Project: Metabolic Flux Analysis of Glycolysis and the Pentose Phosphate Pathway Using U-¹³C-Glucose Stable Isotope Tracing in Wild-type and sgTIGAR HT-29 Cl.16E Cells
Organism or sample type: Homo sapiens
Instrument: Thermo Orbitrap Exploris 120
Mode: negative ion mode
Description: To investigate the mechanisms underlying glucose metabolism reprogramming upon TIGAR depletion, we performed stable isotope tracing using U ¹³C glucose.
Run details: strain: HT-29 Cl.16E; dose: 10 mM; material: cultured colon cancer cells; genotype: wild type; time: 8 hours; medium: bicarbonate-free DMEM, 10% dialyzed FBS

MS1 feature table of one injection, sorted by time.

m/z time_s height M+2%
239.0773 218 1.8e5 -
270.7980 218 1.3e6 -
266.8039 218 1.3e6 -
164.8379 218 1.3e6 -
283.0808 218 8.8e5 -
164.0717 218 8.0e5 -
156.9121 218 7.1e5 -
247.1041 218 6.0e5 -
114.9207 218 4.2e5 -
123.0484 218 3.7e5 -
518.6065 218 3.1e5 -
578.5622 218 3.1e5 -
286.7720 218 3.1e5 -
502.6325 218 3.1e5 -
154.0623 218 3.1e5 -
444.6739 218 3.1e5 -
203.1312 218 3.0e5 -
198.8090 218 2.9e5 -
114.9196 218 2.8e5 -
328.7567 218 2.7e5 -
500.6355 218 2.7e5 -
442.6767 218 2.7e5 -
560.5909 218 2.6e5 -
504.6296 218 2.6e5 -
154.8808 218 2.5e5 -
458.6508 218 2.4e5 -
826.3701 218 2.3e5 -
275.0540 218 2.2e5 -
574.5678 218 2.2e5 -
346.9317 218 2.0e5 -
562.5881 218 2.0e5 -
202.8032 218 2.0e5 -
345.9329 218 1.9e5 -
324.7625 218 1.9e5 -
812.3934 218 1.9e5 -
132.9002 218 1.1e6 -
255.2330 218 8.8e5 -
159.0411 218 5.2e5 -
172.8301 218 4.9e5 -
200.8062 218 4.0e5 -
234.8024 218 3.8e5 -
236.7994 218 3.7e5 -
86.0522 218 3.6e5 -
233.7997 218 3.5e5 -
231.8027 218 3.0e5 -
520.6034 218 2.9e5 -
348.9328 218 2.9e5 -
460.6478 218 2.9e5 -
576.5649 218 2.9e5 -
230.8012 218 2.7e5 -
516.6092 218 2.7e5 -
185.9279 218 2.3e5 -
293.1757 218 2.3e5 -
232.8017 218 2.2e5 -
476.6218 218 2.1e5 -
228.8037 218 2.1e5 -
810.3964 218 2.1e5 -
126.9049 218 2.0e5 -
234.7988 218 1.8e5 -
203.0866 218 8.2e5 -
151.0627 218 7.4e5 -
116.0717 218 7.3e5 -
170.8333 218 6.9e5 -
203.0674 218 6.7e5 -
283.2643 218 5.4e5 -
284.7749 218 4.9e5 -
201.8020 218 4.1e5 -
201.0710 218 3.6e5 -
98.9491 218 2.8e5 -
74.0522 218 2.4e5 -
186.9247 218 2.3e5 -
830.3651 218 1.9e5 -
157.9082 219 1.8e6 -
119.9470 219 8.2e5 -
134.0473 219 5.8e5 -
282.7779 219 3.2e5 -
189.8614 219 2.5e5 -
592.5390 219 2.4e5 -
111.0200 219 2.2e5 -
828.3677 219 2.1e5 -
594.5360 219 2.1e5 -
842.3442 219 2.1e5 -
534.5805 219 2.0e5 -
138.8901 219 1.9e5 -
114.0561 219 1.5e6 -
130.0874 219 1.1e6 -
155.8656 219 9.7e5 -
132.9002 219 8.8e5 -
116.9286 219 6.6e5 -
104.0353 219 6.4e5 -
253.0929 219 4.8e5 -
144.8664 219 3.2e5 -
146.8634 219 2.8e5 -
253.2173 219 2.6e5 -
190.8592 219 2.2e5 -
532.5832 219 2.1e5 -
174.8396 219 2.0e5 -
536.5776 219 2.0e5 -
153.8686 219 1.6e6 -
112.9225 219 8.1e5 -
147.0493 219 4.5e5 -
121.9440 219 3.5e5 -
203.0230 219 2.3e5 -
858.3191 219 1.9e5 -
224.8192 219 1.9e5 -
296.0133 220 2.5e5 -
226.8163 220 2.3e5 -
300.7489 220 2.2e5 -
626.4843 220 1.8e5 -
119.9470 220 1.1e6 -
156.9908 220 3.7e5 -
256.2363 220 1.9e5 -
206.0112 220 1.8e5 -
146.9660 220 7.1e5 -
233.0302 220 3.2e5 -
231.0234 220 2.8e5 -
116.9725 220 6.2e5 -
108.9020 220 5.8e5 -
223.0571 220 2.0e5 -
372.1290 221 1.4e6 30
367.1053 221 8.7e5 -
110.8990 221 3.6e5 -
135.9209 221 2.6e5 -
366.1089 221 2.2e5 -
372.1220 221 1.9e5 -
378.1422 221 9.3e5 -
118.0510 221 6.3e5 -
83.0251 221 2.5e5 -
118.9696 221 2.4e5 -
377.1458 221 2.2e5 -
74.0247 221 1.4e6 -
179.0561 221 1.1e6 -
317.1178 221 9.5e5 -
395.1053 221 7.1e5 -
389.0852 221 5.5e5 -
75.0088 221 5.0e5 -
313.1045 221 3.6e5 -
286.1039 221 3.0e5 -
87.0088 221 2.7e5 -
311.0977 221 2.5e5 -
455.1628 221 2.4e5 -
201.0255 221 1.2e6 -
132.9464 221 9.4e5 -
101.0244 221 5.9e5 -
223.0284 221 3.7e5 -
269.0794 221 2.6e5 -
91.0311 221 2.0e5 -
89.0429 222 1.5e6 -
158.9889 222 6.1e5 -
119.0350 222 4.5e5 -
161.0456 222 3.4e5 -
312.9266 222 2.2e5 -
143.0350 222 1.9e5 -
410.9030 222 1.9e5 -
90.0188 222 4.0e5 -
71.0139 222 1.1e6 -
136.0518 222 4.3e5 -
76.0396 222 4.2e5 -
320.9970 222 2.7e5 -
89.0429 223 1.8e6 -
105.0378 223 1.7e6 -
167.0657 223 9.6e5 -
113.0244 223 8.8e5 -
101.0244 223 6.6e5 18
85.0295 223 5.6e5 54
100.0306 223 3.5e5 -
172.0009 223 1.8e5 -
123.0484 223 1.3e6 -
662.7666 223 2.0e5 -
185.0762 224 1.6e6 -
134.0472 224 4.0e5 -
760.7434 224 1.9e5 -
116.0628 224 3.3e5 -
232.9207 224 2.9e5 -
116.0717 225 6.2e5 -
818.7855 225 6.2e5 -
156.9865 225 4.0e5 -
159.9923 225 3.0e5 -
624.8289 225 7.6e5 -
158.9951 225 7.5e5 -
722.8061 225 5.8e5 -
72.0975 225 2.1e5 -
827.8591 225 1.9e5 -
203.0866 225 1.2e6 -
230.9234 225 6.5e5 -
918.7603 225 3.5e5 -
626.8270 225 2.3e5 -
1016.7365 225 2.1e5 -
202.0788 225 1.9e6 -
524.8544 225 1.0e6 -
720.8084 225 7.4e5 -
526.8519 225 6.1e5 38
534.8832 225 1.8e5 -
426.8774 226 1.4e6 -
622.8314 226 9.3e5 -
120.0316 226 2.6e5 -
352.9587 226 2.5e5 -
1014.7389 226 2.1e5 -
430.8728 226 2.0e5 -
920.7586 226 1.9e5 -
1042.7798 226 1.9e5 -
156.9865 226 5.2e5 -
820.7832 226 5.0e5 -
822.7812 226 2.4e5 -
428.8749 227 8.4e5 -
981.7445 227 3.1e5 -
352.9299 227 2.5e5 -
250.9729 227 2.5e5 -
156.0060 227 2.4e5 -
332.8959 227 2.2e5 -
152.9959 227 9.9e5 -
916.7622 227 4.2e5 -
396.9794 227 3.5e5 -
240.9921 227 1.9e5 -
664.7643 227 1.9e5 -
356.9475 227 1.8e5 -
724.8043 227 1.9e5 -
88.0404 228 4.0e5 -
785.7913 228 3.2e5 -
92.0345 228 1.2e6 -
630.9019 228 1.8e6 -
142.9752 228 4.0e5 -
506.8882 228 7.1e5 -
201.0710 228 4.7e5 -
944.8036 228 4.3e5 -
215.0335 228 3.0e5 -
883.7681 228 2.8e5 -
234.9758 228 2.0e5 -
256.9722 228 1.9e5 -
532.9250 229 1.9e6 -
728.8790 229 1.3e6 -
201.0255 229 1.1e6 -
632.8996 229 7.0e5 -
337.9744 229 3.8e5 -
139.9756 229 2.3e5 -
940.8066 229 1.9e6 -
784.7880 229 1.5e6 -
588.8340 229 1.2e6 49
650.8716 229 1.1e6 -
786.7862 229 9.1e5 31
826.8560 229 7.9e5 -
846.8262 229 6.7e5 15
71.8755 229 6.6e5 -
924.8327 229 4.5e5 -
828.8544 229 4.3e5 -
631.9052 229 3.8e5 -
490.8571 229 3.4e5 -
338.9291 229 3.0e5 -
690.8074 229 2.4e5 -
634.8981 229 1.8e5 -
882.7649 229 1.3e6 -
980.7414 229 8.5e5 -
884.7632 229 8.5e5 38
454.9175 229 7.7e5 -
356.9411 229 6.5e5 -
943.8080 229 3.5e5 -
82.7619 229 3.5e5 -
494.9565 229 3.1e5 -
312.9325 229 2.2e5 -
748.8489 230 9.4e5 -
1038.7833 230 7.4e5 67
552.8944 230 7.3e5 -
982.7400 230 7.2e5 32
534.9226 230 6.1e5 -
926.8313 230 3.0e5 -
686.8109 230 1.7e6 53
941.8098 230 5.2e5 -
72.0975 230 2.6e5 -
436.9062 230 2.4e5 -
355.9194 230 2.0e5 -
1022.8093 230 1.8e5 -
453.8965 230 1.8e5 -
152.9958 230 1.3e6 -
942.8049 230 1.3e6 -
408.9113 230 7.4e5 -
604.8654 230 5.3e5 -
299.0025 230 3.5e5 -
410.9100 230 2.8e5 -
310.9344 230 7.9e5 -
436.9457 230 6.2e5 16
730.8770 230 5.7e5 -
606.8623 230 2.7e5 -
508.8862 230 2.2e5 -
649.8504 230 2.0e5 -
257.9694 231 1.9e5 -
338.9690 231 6.6e5 -
446.9268 231 3.5e5 -
348.9500 231 1.9e5 -
156.0060 231 5.7e5 -
740.8579 231 2.7e5 -
544.9039 231 2.5e5 -
78.9590 231 2.0e5 -
239.9973 231 1.8e5 -
250.9728 231 4.0e5 -
641.0905 232 2.2e5 -
642.8805 232 2.0e5 -
128.0354 232 1.9e6 -
157.9942 232 1.8e6 -
866.7909 232 3.4e5 -
964.7676 232 1.9e5 -
88.0404 232 2.9e5 -
868.7893 232 2.0e5 -
203.0231 233 2.4e5 -
392.8800 233 1.8e5 -
211.0823 233 2.0e5 -
128.0354 233 1.9e6 -
201.0255 233 1.4e6 -
130.0874 233 6.8e5 -
114.0561 233 6.3e5 -
112.0517 233 4.2e5 -
88.0404 233 2.8e5 -
712.9051 233 2.4e5 -
614.9280 234 3.2e5 35
770.8122 234 2.1e5 -
418.9740 234 5.8e5 -
223.0200 234 4.3e5 -
516.9510 234 3.5e5 27
768.8141 234 3.7e5 -
320.9971 234 7.9e5 8
670.8372 234 4.2e5 -
572.8601 234 2.8e5 -
118.0412 235 8.1e5 -
167.0657 235 7.0e5 -
159.9654 235 5.2e5 -
85.0295 235 4.2e5 -
74.0239 235 2.7e5 -
322.1353 235 2.4e5 -
265.0427 235 2.4e5 -
259.0225 235 2.3e5 -
89.0244 235 1.8e6 -
113.0244 235 6.7e5 -
161.0455 235 6.1e5 -
399.1508 235 4.5e5 -
89.0429 235 3.1e5 -
311.0984 235 2.6e5 -
88.0404 235 2.5e5 -
71.0139 235 2.0e5 -
202.0263 235 1.8e5 -
221.0307 235 1.1e6 4
92.0345 235 1.0e6 -
112.9856 235 3.2e5 -
235.9737 235 2.8e5 -
83.0251 235 2.2e5 -
298.1297 235 2.0e5 -
672.8352 235 1.8e5 -
119.0170 236 4.5e5 -
134.0472 236 3.9e5 -
752.8401 237 2.0e5 -
242.0435 237 3.9e5 -
654.8632 238 2.1e5 -
173.0568 239 1.8e5 -
85.0043 239 5.4e5 -
154.9474 240 2.9e5 -
143.9915 240 3.3e5 -
116.9725 241 4.1e5 -
162.9399 241 2.8e5 -
88.0404 241 2.4e5 -
154.9474 242 3.2e5 -
172.9579 242 2.1e5 -
139.0433 242 3.0e5 -
146.9660 242 5.9e5 -
149.0455 243 3.7e5 -
135.0299 243 6.7e5 -
154.0623 243 4.5e5 -
231.0025 243 4.5e5 8
228.0280 243 3.3e5 10
77.0155 243 2.7e5 -
215.0286 243 1.4e6 -
212.0540 243 8.3e5 -
283.0912 243 4.0e5 -
188.0096 243 3.1e5 -
299.0651 243 2.5e5 -
75.0088 244 3.3e5 -
217.0030 244 6.0e5 -
116.9725 244 4.2e5 -
143.9915 244 3.7e5 -
305.0231 245 2.2e5 -
146.9660 245 7.1e5 -
119.9470 245 2.5e5 -
75.0088 246 6.0e5 -
224.0209 246 5.9e5 -
138.0400 246 2.8e5 -
167.0211 246 1.8e6 -
130.0622 246 6.8e5 -
300.0395 246 3.1e5 -
220.0075 246 2.9e5 -
194.9059 246 2.2e5 -
358.1119 246 1.8e5 -
77.0155 246 1.4e6 -
224.9589 246 4.3e5 -
149.0455 246 3.5e5 -
168.9893 246 3.3e5 -
347.0750 246 2.1e5 -
215.0398 246 2.1e5 -
79.9573 247 9.5e5 -
92.0345 247 7.9e5 -
212.0652 247 2.6e5 -
134.0472 247 3.4e5 -
130.0622 247 1.0e6 -
293.0327 247 6.1e5 -
